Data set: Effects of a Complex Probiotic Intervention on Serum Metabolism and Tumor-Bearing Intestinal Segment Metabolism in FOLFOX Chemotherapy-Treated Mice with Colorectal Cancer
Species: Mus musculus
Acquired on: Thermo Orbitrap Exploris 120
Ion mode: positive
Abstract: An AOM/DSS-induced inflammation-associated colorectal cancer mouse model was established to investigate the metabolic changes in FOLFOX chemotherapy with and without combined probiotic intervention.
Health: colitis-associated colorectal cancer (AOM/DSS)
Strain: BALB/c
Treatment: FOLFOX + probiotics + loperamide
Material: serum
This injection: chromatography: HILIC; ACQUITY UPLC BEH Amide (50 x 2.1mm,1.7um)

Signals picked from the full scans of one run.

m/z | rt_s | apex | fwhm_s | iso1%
164.921 | 251 | 1.8e5 | 13 | -
285.119 | 251 | 1.3e5 | 12 | -
111.067 | 251 | 7.5e4 | 14 | -
306.852 | 251 | 5.8e4 | 6 | -
351.158 | 252 | 5.3e5 | 9 | 15
247.129 | 252 | 2.1e5 | 6 | -
469.727 | 252 | 6.2e4 | 4 | -
232.140 | 253 | 1.6e6 | 6 | 7
233.113 | 253 | 2.8e5 | 3 | -
174.135 | 253 | 1.5e5 | 10 | -
180.894 | 253 | 1.2e5 | 17 | -
203.139 | 253 | 1.2e5 | 10 | -
180.088 | 254 | 4.2e5 | 3 | -
168.077 | 254 | 1.0e5 | 58 | -
327.080 | 254 | 6.8e5 | 3 | -
305.098 | 254 | 4.8e5 | 3 | -
173.021 | 254 | 1.6e5 | 10 | -
98.984 | 254 | 7.1e4 | 11 | -
216.985 | 254 | 6.4e4 | 13 | -
212.043 | 255 | 1.5e5 | 3 | -
174.098 | 255 | 1.3e5 | 13 | -
211.192 | 255 | 6.2e4 | 42 | -
426.246 | 256 | 6.0e5 | 5 | 18
290.146 | 256 | 1.3e5 | 4 | -
304.162 | 257 | 4.2e5 | 5 | -
266.160 | 257 | 1.6e5 | 5 | -
407.229 | 258 | 7.3e4 | 40 | -
158.165 | 258 | 6.0e4 | 79 | -
83.060 | 258 | 9.6e5 | 46 | -
140.093 | 258 | 5.7e5 | 19 | 5
597.786 | 258 | 4.1e5 | 5 | 62
108.056 | 258 | 1.3e5 | 42 | -
608.777 | 258 | 5.9e4 | 4 | -
272.172 | 259 | 3.6e5 | 6 | 11
204.134 | 259 | 1.4e5 | 8 | -
140.118 | 259 | 1.4e5 | 80 | -
551.239 | 260 | 1.2e5 | 5 | -
289.126 | 262 | 4.9e5 | 18 | 9
369.225 | 262 | 3.7e5 | 5 | 15
734.352 | 262 | 1.0e5 | 3 | -
777.868 | 262 | 1.0e5 | 3 | 74
128.954 | 262 | 7.4e4 | 38 | -
269.115 | 263 | 1.8e5 | 5 | 21
156.068 | 263 | 1.6e5 | 11 | -
198.135 | 263 | 1.5e5 | 5 | -
796.840 | 263 | 1.3e5 | 3 | 74
537.223 | 263 | 1.2e5 | 6 | 30
156.064 | 263 | 7.5e4 | 25 | -
805.353 | 263 | 6.2e4 | 3 | 94
577.764 | 264 | 1.7e5 | 6 | 51
288.167 | 265 | 1.3e5 | 5 | -
158.104 | 265 | 9.6e4 | 17 | -
156.949 | 265 | 7.5e4 | 29 | -
277.103 | 265 | 7.3e4 | 6 | -
172.922 | 265 | 5.9e4 | 33 | -
404.175 | 266 | 1.8e5 | 6 | 23
255.134 | 266 | 1.1e5 | 13 | -
712.831 | 267 | 1.4e6 | 5 | 70
332.193 | 267 | 1.4e5 | 9 | -
337.172 | 267 | 1.6e6 | 10 | 14
662.307 | 267 | 5.3e5 | 4 | 70
225.123 | 267 | 3.5e5 | 9 | 11
723.822 | 267 | 1.5e5 | 4 | 98
405.162 | 268 | 7.3e4 | 3 | -
291.130 | 269 | 7.9e4 | 7 | -
178.059 | 270 | 1.3e5 | 33 | -
548.251 | 270 | 1.0e5 | 4 | -
783.334 | 271 | 5.9e5 | 4 | 73
794.325 | 271 | 3.2e5 | 5 | 73
791.847 | 271 | 3.1e5 | 5 | 76
802.312 | 271 | 6.4e4 | 3 | 64
233.150 | 272 | 1.8e6 | 3 | 11
805.851 | 273 | 2.1e5 | 3 | 86
295.150 | 273 | 1.4e5 | 12 | -
266.173 | 273 | 1.1e5 | 39 | -
280.092 | 273 | 1.0e5 | 6 | -
205.118 | 273 | 7.8e4 | 15 | -
790.883 | 273 | 6.8e4 | 4 | 98
289.072 | 273 | 6.1e4 | 32 | -
239.187 | 273 | 6.0e4 | 54 | -
770.345 | 274 | 2.4e6 | 4 | 78
831.860 | 274 | 2.0e6 | 4 | 83
781.336 | 274 | 5.7e5 | 4 | 69
839.846 | 274 | 4.6e5 | 4 | 86
842.850 | 274 | 3.6e5 | 4 | 91
359.125 | 274 | 2.9e5 | 11 | 21
281.048 | 274 | 2.5e5 | 10 | -
861.386 | 274 | 2.4e5 | 4 | 67
870.428 | 274 | 1.9e5 | 4 | 92
375.099 | 274 | 1.9e5 | 11 | 17
850.837 | 274 | 1.9e5 | 4 | 88
789.325 | 274 | 1.5e5 | 4 | 73
430.162 | 274 | 1.5e5 | 7 | -
386.124 | 274 | 1.3e5 | 10 | -
861.828 | 274 | 1.1e5 | 4 | 69
402.098 | 274 | 1.0e5 | 8 | -
853.841 | 274 | 1.0e5 | 4 | 106
291.155 | 274 | 9.5e4 | 7 | -
85.594 | 274 | 9.2e4 | 3 | -
288.087 | 274 | 8.3e4 | 23 | -
446.136 | 274 | 7.9e4 | 7 | -
297.022 | 274 | 7.3e4 | 14 | -
91.207 | 274 | 7.2e4 | 3 | -
223.045 | 274 | 6.3e4 | 75 | -
818.837 | 274 | 9.9e4 | 4 | 50
792.826 | 274 | 6.3e4 | 3 | -
798.341 | 275 | 1.4e5 | 4 | 78
929.823 | 275 | 7.7e4 | 4 | -
307.150 | 275 | 7.4e4 | 17 | -
415.135 | 275 | 7.2e4 | 4 | -
898.920 | 276 | 6.6e5 | 5 | 98
318.202 | 276 | 2.2e5 | 7 | -
606.943 | 276 | 2.1e5 | 4 | 83
599.615 | 276 | 1.9e5 | 4 | 99
901.895 | 276 | 1.7e5 | 2 | -
936.815 | 276 | 1.3e5 | 4 | 131
318.130 | 276 | 1.2e5 | 44 | -
239.001 | 276 | 7.1e4 | 19 | -
930.156 | 276 | 6.4e4 | 4 | -
142.035 | 276 | 6.0e4 | 82 | -
806.337 | 276 | 3.4e5 | 3 | 73
814.851 | 276 | 2.3e5 | 4 | 82
817.327 | 276 | 2.0e5 | 3 | 74
293.171 | 276 | 1.3e5 | 14 | -
848.395 | 276 | 1.2e5 | 4 | 90
247.165 | 276 | 6.5e4 | 12 | -
184.073 | 277 | 3.4e6 | 7 | 5
304.162 | 277 | 1.1e6 | 8 | 10
262.051 | 277 | 4.0e5 | 6 | -
982.987 | 277 | 1.3e5 | 3 | -
206.055 | 277 | 1.1e5 | 7 | -
217.155 | 277 | 8.5e4 | 14 | -
885.394 | 277 | 6.1e4 | 4 | -
275.160 | 278 | 6.3e4 | 12 | -
156.070 | 279 | 2.7e5 | 25 | -
171.090 | 280 | 7.7e4 | 45 | -
222.154 | 280 | 6.6e4 | 10 | -
276.155 | 280 | 4.8e5 | 9 | 12
156.069 | 280 | 2.4e5 | 23 | -
156.090 | 280 | 7.9e4 | 15 | -
1091.915 | 280 | 6.5e4 | 9 | 199
1093.789 | 281 | 8.8e4 | 13 | -
83.060 | 282 | 9.5e5 | 13 | -
221.150 | 282 | 7.0e5 | 13 | -
111.075 | 282 | 1.3e5 | 34 | -
95.060 | 282 | 1.3e5 | 48 | -
241.031 | 282 | 1.1e5 | 22 | -
370.074 | 282 | 7.7e4 | 20 | -
1092.040 | 282 | 7.0e4 | 21 | -
198.135 | 282 | 6.3e4 | 4 | -
156.083 | 283 | 1.9e5 | 17 | -
399.145 | 283 | 1.2e5 | 25 | -
200.041 | 283 | 6.7e4 | 37 | -
375.224 | 284 | 7.0e5 | 3 | -
427.095 | 284 | 2.0e5 | 20 | 18
82.053 | 284 | 7.8e4 | 35 | -
110.071 | 284 | 2.2e6 | 32 | -
642.326 | 284 | 1.6e5 | 6 | 86
289.140 | 284 | 1.4e5 | 22 | -
116.071 | 285 | 1.8e6 | 5 | -
664.786 | 285 | 8.0e4 | 3 | -
133.097 | 286 | 2.3e6 | 3 | -
242.642 | 286 | 1.8e6 | 4 | 24
124.087 | 286 | 3.0e5 | 47 | -
484.277 | 286 | 3.0e5 | 4 | -
204.147 | 286 | 1.2e5 | 13 | -
200.023 | 286 | 6.8e4 | 45 | -
157.074 | 287 | 3.3e5 | 34 | -
156.070 | 287 | 2.5e5 | 9 | -
186.099 | 287 | 1.1e5 | 21 | -
1092.291 | 287 | 9.1e4 | 14 | -
203.140 | 287 | 6.5e4 | 14 | -
70.065 | 287 | 3.8e5 | 5 | -
175.143 | 287 | 9.1e4 | 45 | -
1096.040 | 287 | 6.8e4 | 26 | -
115.087 | 288 | 1.1e6 | 17 | 6
205.155 | 288 | 5.3e5 | 14 | 10
106.086 | 288 | 1.5e5 | 101 | -
218.150 | 288 | 1.4e5 | 15 | -
172.108 | 288 | 6.5e4 | 18 | -
116.071 | 289 | 3.2e6 | 23 | 5
189.135 | 289 | 7.9e5 | 20 | 8
72.081 | 289 | 3.7e5 | 84 | -
279.686 | 289 | 1.3e5 | 6 | 27
216.134 | 290 | 7.9e4 | 71 | -
188.139 | 291 | 3.1e5 | 13 | -
301.152 | 291 | 2.3e5 | 3 | -
1090.917 | 291 | 1.5e5 | 17 | -
613.159 | 291 | 1.0e5 | 18 | -
175.060 | 291 | 7.2e4 | 25 | -
1092.546 | 291 | 2.0e5 | 11 | 137
1093.169 | 291 | 2.0e5 | 21 | -
272.018 | 291 | 1.7e5 | 41 | -
197.101 | 291 | 1.4e5 | 18 | -
175.103 | 291 | 1.3e5 | 17 | -
1093.665 | 291 | 1.1e5 | 27 | -
874.639 | 291 | 8.0e4 | 11 | -
253.202 | 291 | 6.5e4 | 66 | -
235.056 | 291 | 6.2e4 | 15 | -
969.594 | 291 | 5.8e4 | 10 | -
